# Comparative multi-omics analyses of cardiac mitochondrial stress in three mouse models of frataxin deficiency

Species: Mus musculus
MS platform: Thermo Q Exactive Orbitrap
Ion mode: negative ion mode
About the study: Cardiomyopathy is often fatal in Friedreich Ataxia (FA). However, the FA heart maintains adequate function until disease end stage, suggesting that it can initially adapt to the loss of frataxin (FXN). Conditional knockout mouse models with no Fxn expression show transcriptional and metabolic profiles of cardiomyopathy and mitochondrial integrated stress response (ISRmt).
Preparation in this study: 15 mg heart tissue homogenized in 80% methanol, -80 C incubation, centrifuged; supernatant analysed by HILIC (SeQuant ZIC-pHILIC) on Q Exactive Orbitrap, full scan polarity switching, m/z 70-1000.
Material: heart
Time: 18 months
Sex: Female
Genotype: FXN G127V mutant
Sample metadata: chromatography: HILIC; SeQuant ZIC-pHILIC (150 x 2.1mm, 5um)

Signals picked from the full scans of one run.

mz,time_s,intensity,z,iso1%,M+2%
117.019,694,1.4e6,-,-,-
112.986,694,1.0e6,-,-,-
129.039,694,1.0e6,1,7,-
146.053,694,4.0e5,-,-,-
166.018,694,3.1e5,-,-,-
337.063,694,1.9e5,-,-,-
103.040,695,3.9e5,-,-,-
89.024,696,7.0e6,-,-,-
87.009,696,5.2e5,-,-,-
115.004,696,3.0e5,-,-,-
160.061,697,3.8e5,-,-,-
252.055,697,3.6e5,1,11,-
272.054,697,3.5e5,1,8,-
229.083,697,2.7e5,-,-,-
766.106,697,2.1e5,1,33,13
98.025,697,2.1e5,-,-,-
634.152,697,1.9e5,-,-,-
132.024,697,1.8e5,-,-,-
382.550,698,1.3e6,2,25,-
301.065,698,3.9e5,1,8,-
165.019,700,2.2e6,1,8,-
129.019,700,1.0e6,-,-,-
121.029,700,7.9e5,1,7,-
112.999,700,3.8e5,-,-,-
132.024,700,3.6e5,-,-,-
122.025,700,2.8e5,-,-,-
218.067,700,1.9e5,1,10,-
101.024,701,6.1e5,-,-,-
547.121,701,3.6e5,1,19,5
115.004,702,6.9e5,1,5,-
132.035,702,4.1e5,-,-,-
620.137,702,2.2e5,1,21,-
88.040,703,1.2e6,1,4,-
253.050,703,8.3e5,1,10,5
132.030,705,5.6e7,1,0,1
133.033,705,2.5e6,1,2,1
89.024,706,6.6e6,-,-,-
115.004,706,7.0e5,-,-,-
114.020,706,5.8e5,-,-,-
287.049,707,1.1e6,-,-,-
122.025,707,3.0e5,-,-,-
274.104,707,1.9e5,1,15,-
109.004,710,2.5e6,-,-,-
188.056,710,3.6e5,1,9,-
145.050,712,1.8e5,-,-,-
161.045,713,5.6e5,1,6,-
155.002,713,2.7e5,-,-,-
324.087,715,2.6e5,1,11,-
204.051,715,2.2e5,-,-,-
200.056,715,2.0e5,-,-,-
215.033,715,1.9e5,-,-,-
239.077,716,2.3e6,1,9,2
179.056,716,1.5e6,1,8,-
304.044,716,7.0e5,1,8,-
402.986,718,2.5e5,-,-,-
365.002,720,2.6e5,1,10,-
253.009,720,2.5e5,-,-,-
270.932,721,6.1e5,-,-,-
343.020,722,1.5e7,1,7,3
515.033,722,1.0e6,1,12,5
175.024,722,3.4e5,1,10,-
537.015,722,2.5e5,-,-,-
171.006,723,3.2e7,1,3,1
140.012,723,2.4e6,-,-,-
88.040,723,6.2e5,-,-,-
78.959,723,4.4e5,-,-,-
401.025,723,4.1e5,1,8,-
312.025,723,2.4e5,-,-,-
229.012,725,6.4e5,1,5,-
170.999,726,2.5e5,-,-,-
105.960,726,1.8e5,-,-,-
346.054,727,1.1e6,1,10,3
558.064,728,8.4e5,1,17,4
448.113,728,2.3e5,1,18,-
174.040,730,6.0e6,1,7,1
363.033,731,1.2e6,1,10,4
130.051,731,3.5e5,-,-,-
495.042,732,5.2e5,1,14,4
382.041,732,1.7e5,-,-,-
381.044,733,6.5e5,-,-,-
156.030,733,1.9e5,-,-,-
598.036,733,1.7e5,1,17,-
323.028,735,1.5e6,1,9,3
210.028,736,2.2e6,1,4,1
303.032,736,9.8e5,1,8,9
637.057,736,2.7e5,1,13,-
192.018,736,2.4e5,-,-,-
255.075,737,4.4e5,1,7,-
426.022,738,9.1e6,1,11,3
316.034,740,3.0e5,1,8,-
853.050,740,2.3e5,1,25,-
218.030,740,1.7e5,-,-,-
191.020,741,3.2e6,1,6,2
147.030,741,3.0e6,-,-,-
129.019,741,2.1e6,-,-,-
101.024,741,6.7e5,1,6,-
168.991,741,1.7e5,-,-,-
209.030,742,1.0e6,-,-,-
243.027,742,7.9e5,1,8,3
401.057,742,4.4e5,1,14,-
383.047,742,3.6e5,1,12,-
361.018,742,2.6e5,1,9,-
239.034,743,8.1e5,1,8,4
87.009,743,6.6e5,1,5,-
419.068,743,2.5e5,1,13,-
606.074,745,2.6e6,1,20,6
302.533,745,3.9e5,1,7,-
333.059,746,1.9e5,1,11,-
89.024,747,5.4e6,-,-,-
445.053,747,6.4e5,1,16,4
155.002,747,2.7e5,-,-,-
96.969,748,1.6e6,-,-,-
347.040,750,8.7e5,1,12,-
224.023,751,1.4e6,1,7,5
298.024,751,4.4e5,-,-,-
117.015,751,3.8e5,-,-,-
288.997,751,3.6e5,-,-,-
307.007,751,3.0e5,-,-,-
245.012,751,2.5e5,1,14,-
78.959,752,9.0e5,-,-,-
523.999,752,3.5e5,-,-,-
268.983,752,3.5e5,-,-,-
445.017,753,2.7e5,1,12,-
117.019,755,6.5e7,1,5,1
73.029,755,1.7e6,-,-,-
99.009,755,9.7e5,1,5,-
229.012,755,3.9e5,1,7,-
326.989,755,3.0e5,-,-,-
194.936,755,1.7e5,-,-,-
314.905,756,3.9e5,-,-,-
174.947,756,1.9e5,-,-,-
96.969,757,2.7e7,1,0,1
194.946,757,2.4e7,1,0,2
176.936,757,8.4e6,1,0,1
292.923,757,6.6e6,1,1,3
78.959,757,1.7e6,-,-,-
390.900,757,9.8e5,-,-,-
214.996,757,7.6e5,1,5,-
412.882,757,4.9e5,-,-,-
414.846,757,4.6e5,-,-,-
117.024,757,4.5e5,1,5,10
112.999,757,3.9e5,-,-,-
488.877,757,3.2e5,-,-,-
117.052,757,2.0e5,-,-,-
512.822,758,5.4e5,1,8,6
87.009,758,4.8e5,-,-,-
132.946,758,3.3e5,-,-,-
112.040,758,1.7e5,-,-,-
178.972,760,2.2e5,-,-,-
322.044,761,2.3e5,-,-,-
130.087,765,3.4e5,-,-,-
133.052,766,3.4e5,-,-,-
88.004,767,1.2e6,-,-,-
122.025,767,3.3e5,-,-,-
89.024,768,5.9e6,-,-,-
119.035,768,2.7e6,-,-,-
151.015,768,9.6e5,-,-,-
87.009,768,5.2e5,-,-,-
454.976,770,4.0e5,1,8,-
259.022,771,6.2e6,1,7,2
356.999,771,3.2e6,1,8,3
196.895,771,5.5e5,-,-,-
519.052,772,5.5e5,1,13,5
476.958,772,1.7e5,-,-,-
89.024,775,5.1e6,-,-,-
135.030,775,3.2e5,-,-,-
207.014,775,1.8e5,-,-,-
89.024,780,5.8e6,-,-,-
75.009,780,8.4e5,-,-,-
101.024,780,7.0e5,-,-,-
88.040,780,5.2e5,-,-,-
103.004,780,3.7e5,-,-,-
105.019,780,3.1e5,-,-,-
145.014,780,2.9e5,1,5,-
216.928,783,2.5e5,-,-,-
155.002,785,2.5e5,-,-,-
133.009,788,2.8e5,-,-,-
115.004,789,3.0e6,-,-,-
252.973,789,1.7e5,-,-,-
101.024,790,5.8e5,-,-,-
112.999,790,3.9e5,-,-,-
230.991,790,2.8e5,-,-,-
133.014,792,6.1e7,1,0,1
134.017,792,2.8e6,1,1,1
274.025,792,3.0e5,-,-,-
275.022,793,1.4e6,1,9,2
308.992,793,2.5e5,1,11,-
132.974,794,1.6e5,-,-,-
88.004,796,1.1e6,-,-,-
122.025,796,3.2e5,-,-,-
133.018,796,2.7e5,-,-,-
168.991,796,1.7e5,-,-,-
362.051,797,9.9e5,1,11,2
71.014,797,2.4e5,-,-,-
115.004,798,3.9e6,1,5,1
129.019,801,5.9e5,-,-,-
393.044,801,3.2e5,1,12,-
138.020,801,2.7e5,-,-,-
151.015,802,8.6e5,-,-,-
259.022,804,1.2e7,1,7,2
519.052,804,2.1e6,1,14,5
565.047,804,1.1e6,1,18,5
96.969,806,2.0e6,-,-,-
505.988,806,1.7e6,1,11,4
356.999,806,1.3e6,1,8,3
263.475,806,4.4e5,2,23,-
78.959,806,1.9e5,-,-,-
587.978,807,1.7e5,1,24,-
293.486,808,2.6e5,2,26,-
89.024,811,5.0e6,-,-,-
402.995,811,3.8e5,1,9,-
122.025,811,3.4e5,-,-,-
89.024,821,4.7e6,-,-,-
207.014,821,1.5e6,1,7,2
152.986,822,1.8e5,-,-,-
135.030,824,3.7e6,1,4,-
175.036,824,1.8e5,-,-,-
305.069,830,1.9e6,2,25,-
611.144,830,1.9e6,1,23,9
633.126,830,2.0e5,1,22,10
209.030,837,1.7e5,1,8,-
184.985,838,6.4e5,-,-,-
122.025,850,3.0e5,-,-,-
332.030,852,4.9e5,2,20,-
178.973,852,2.2e5,-,-,-
665.068,852,2.2e5,1,22,8
155.002,854,2.4e5,-,-,-
271.057,858,2.2e5,1,12,-
289.068,859,8.9e5,1,12,2
205.035,864,5.2e5,1,8,-
535.084,866,2.2e5,2,39,-
387.035,867,3.9e5,1,13,-
371.538,867,1.8e5,-,-,-
88.988,867,1.8e5,-,-,-
366.026,870,1.4e6,1,8,4
182.509,870,4.9e5,-,-,-
194.936,870,2.7e5,-,-,-
166.975,870,2.1e5,-,-,-
96.960,871,2.5e6,-,-,-
264.942,871,4.7e5,1,4,5
117.019,872,2.0e6,-,-,-
155.002,872,2.3e5,-,-,-
194.927,874,5.7e6,1,0,9
336.016,875,3.3e5,1,8,-
205.000,875,2.6e5,1,8,-
98.956,875,2.0e5,-,-,-
216.909,877,3.7e5,-,-,-
138.971,881,1.7e5,-,-,-
130.087,892,3.5e5,-,-,-
122.025,893,3.5e5,-,-,-
173.009,897,1.8e6,1,7,1
129.019,897,1.1e6,-,-,-
155.002,897,2.3e5,-,-,-
338.988,900,6.2e5,-,-,-
87.009,900,5.2e5,-,-,-
191.020,901,1.5e7,1,7,1
111.009,901,6.0e5,-,-,-
294.993,901,3.0e5,1,7,-
75.009,903,8.1e5,-,-,-
114.020,903,3.1e5,-,-,-
89.024,904,4.6e6,-,-,-
88.004,904,1.1e6,-,-,-
101.024,904,5.8e5,-,-,-
122.025,904,3.6e5,-,-,-
89.024,907,4.1e6,-,-,-
155.002,910,2.6e5,-,-,-
110.025,913,4.0e5,-,-,-
122.025,916,3.4e5,-,-,-
462.067,918,2.0e5,1,17,-
230.530,920,2.8e5,2,17,-
141.017,933,1.5e6,-,-,-
89.024,935,4.1e6,-,-,-
122.025,937,3.4e5,-,-,-
117.019,947,1.7e6,-,-,-
110.025,947,4.0e5,-,-,-
155.002,947,2.4e5,-,-,-
145.098,948,2.0e6,1,6,-
122.025,949,3.5e5,-,-,-
88.004,952,1.0e6,-,-,-
122.025,977,3.7e5,-,-,-
89.024,979,4.2e6,-,-,-
173.104,980,9.8e5,1,7,-
75.009,980,8.7e5,-,-,-
112.052,984,1.0e6,-,-,-
122.025,985,3.7e5,-,-,-
155.002,999,2.4e5,-,-,-
194.906,1000,8.7e5,-,-,-
88.004,1001,1.1e6,-,-,-
75.009,1001,9.6e5,-,-,-
110.025,1003,4.2e5,-,-,-
122.025,1003,4.0e5,1,8,-
117.019,1013,1.8e6,-,-,-
109.041,1013,3.5e5,-,-,-
147.020,1013,2.3e5,1,9,26
112.999,1015,3.7e5,-,-,-
137.024,1015,2.8e5,-,-,-
115.040,1016,3.0e5,-,-,-
116.928,1023,1.2e6,-,-,-
101.024,1023,6.1e5,-,-,-
134.895,1029,9.9e5,-,-,-
136.891,1029,3.1e5,-,-,-
179.014,1033,4.7e5,-,-,-
122.025,1039,3.8e5,-,-,-
221.025,1040,5.4e5,-,-,-
89.024,1042,4.0e6,-,-,-
122.025,1048,4.1e5,-,-,-
124.040,1050,2.8e5,-,-,-
163.025,1050,1.7e5,-,-,-
127.001,1050,1.6e5,-,-,-
